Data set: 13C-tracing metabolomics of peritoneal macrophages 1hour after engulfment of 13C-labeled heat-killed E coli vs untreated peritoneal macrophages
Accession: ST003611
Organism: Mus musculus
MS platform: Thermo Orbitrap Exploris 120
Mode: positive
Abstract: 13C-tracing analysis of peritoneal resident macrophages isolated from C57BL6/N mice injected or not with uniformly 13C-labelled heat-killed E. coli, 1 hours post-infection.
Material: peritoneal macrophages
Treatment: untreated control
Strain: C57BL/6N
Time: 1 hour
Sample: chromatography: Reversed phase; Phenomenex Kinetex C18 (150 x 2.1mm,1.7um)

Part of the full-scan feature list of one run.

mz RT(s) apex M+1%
136.008 33 2.6e5 -
84.038 33 2.4e5 -
104.031 33 2.3e5 -
111.549 33 2.3e5 -
97.534 33 2.1e5 -
243.997 33 2.1e5 -
82.014 33 2.1e5 -
234.961 33 1.9e5 -
71.529 33 1.9e5 -
225.911 33 1.9e5 -
243.000 33 1.8e5 -
280.993 33 1.8e5 -
171.006 33 1.7e5 -
147.516 33 1.6e5 -
127.003 33 1.4e5 -
72.009 33 1.3e5 -
93.034 33 1.2e5 -
198.940 33 1.1e5 -
118.035 33 1.0e5 -
253.011 33 1.0e5 -
91.529 33 9.7e4 -
144.992 33 8.2e4 -
348.981 33 8.2e4 -
100.042 33 7.6e4 -
92.043 33 7.3e4 -
171.043 33 7.2e4 -
341.942 33 7.2e4 -
97.992 34 1.2e6 -
94.546 34 1.1e6 -
102.536 34 9.6e5 -
255.944 34 8.3e5 4
100.033 34 4.7e5 -
129.979 34 3.2e5 -
273.955 34 2.5e5 -
139.018 34 2.3e5 -
72.028 34 2.1e5 -
101.528 34 2.1e5 -
95.061 34 2.1e5 -
94.521 34 2.0e5 -
171.993 34 1.8e5 -
